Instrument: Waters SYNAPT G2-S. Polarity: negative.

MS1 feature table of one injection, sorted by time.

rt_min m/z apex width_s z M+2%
1.93 287.022 2.8e3 4 - -
1.93 222.077 2.3e3 3 - -
1.93 325.094 1.9e3 3 - -
1.93 368.095 1.7e3 6 - -
1.93 226.018 1.5e3 6 - -
1.93 216.087 1.5e3 7 - -
1.93 347.132 1.3e3 15 - -
1.93 385.077 4.6e2 4 - -
1.95 267.098 3.7e3 6 - -
1.95 280.085 2.2e3 6 - -
1.95 202.108 2.1e3 5 - -
1.95 218.977 1.8e3 3 - -
1.95 187.061 1.8e3 4 - -
1.95 225.076 1.7e3 5 - -
1.95 639.114 1.7e3 6 - -
1.95 715.221 1.2e3 7 - -
1.95 190.050 1.1e3 7 - -
1.95 147.030 1.1e3 10 - -
1.95 363.127 9.2e2 14 - -
1.95 316.048 7.9e2 4 - -
1.95 299.026 7.9e2 5 - -
1.97 135.045 3.8e3 5 - -
1.97 191.019 3.4e3 11 - -
1.97 309.010 3.3e3 3 - -
1.97 339.066 3.1e3 6 - -
1.97 471.159 3.1e3 3 - -
1.97 227.103 2.7e3 6 - -
1.97 264.090 2.7e3 4 - -
1.97 303.143 1.9e3 7 - -
1.97 421.042 1.3e3 5 - -
1.97 337.148 1.1e3 5 - -
1.97 611.153 1.0e3 9 - -
1.97 318.064 8.5e2 13 - -
1.97 210.077 7.6e2 7 - -
1.97 423.022 6.3e2 4 - -
1.97 433.169 6.0e2 8 - -
1.97 298.002 5.5e2 12 - -
1.97 222.044 5.4e2 5 - -
1.97 173.082 3.7e2 7 - -
1.99 399.091 4.2e3 3 - -
1.99 193.035 2.6e3 7 - -
1.99 619.130 2.2e3 7 - -
1.99 284.025 1.9e3 6 - -
1.99 333.117 1.8e3 7 - -
1.99 234.079 1.6e3 7 - -
1.99 176.986 1.4e3 3 - -
1.99 389.144 1.1e3 7 - -
1.99 595.124 4.7e2 5 - -
2.00 335.133 3.2e3 8 - -
2.00 306.101 3.1e3 5 1 -
2.00 175.098 2.9e3 5 - -
2.00 419.189 2.2e3 7 1 -
2.00 244.975 2.1e3 6 - -
2.00 442.970 1.7e3 5 - -
2.00 108.022 1.6e3 6 - -
2.00 291.053 5.7e2 10 - -
2.02 189.078 3.0e3 6 - -
2.02 447.091 2.4e3 5 - -
2.02 361.112 2.0e3 7 - -
2.02 343.082 1.9e3 8 - -
2.02 249.097 1.7e3 8 - -
2.02 403.194 1.6e3 5 - -
2.02 429.101 1.3e3 10 - -
2.02 413.143 1.1e3 25 - -
2.02 353.086 8.5e2 6 - -
2.02 304.085 6.2e2 26 - -
2.02 263.058 5.0e2 9 - -
2.05 222.077 4.1e3 4 - -
2.05 261.088 3.2e3 4 - -
2.05 355.104 2.5e3 9 - -
2.05 300.017 2.3e3 8 - -
2.05 431.152 2.1e3 6 - -
2.05 209.030 1.7e3 10 - -
2.05 607.125 1.6e3 5 - -
2.05 200.986 1.3e3 7 - -
2.05 336.112 1.2e3 9 - -
2.05 379.158 1.2e3 6 - -
2.05 372.128 1.0e3 5 - -
2.05 219.123 9.0e2 11 - -
2.05 378.157 6.2e2 5 - -
2.05 301.128 6.2e2 19 - -
2.05 349.148 5.0e2 13 - -
2.07 415.158 4.6e3 6 - -
2.07 365.143 3.6e3 5 - -
2.07 190.054 3.5e3 6 - -
2.07 148.042 2.8e3 7 - -
2.07 445.075 2.7e3 6 - -
2.07 379.032 2.7e3 7 - -
2.07 509.162 2.0e3 5 - -
2.07 178.984 1.7e3 5 - -
2.07 338.126 1.5e3 6 - -
2.07 228.087 1.5e3 6 - -
2.07 103.004 1.5e3 6 - -
2.07 349.999 1.4e3 4 - -
2.07 269.045 1.2e3 7 - -
2.07 348.111 9.4e2 10 - -
2.07 136.040 8.4e2 5 - -
2.07 161.024 5.8e2 6 - -
2.07 178.051 3.4e2 5 - -
2.08 137.061 1.8e3 6 - -
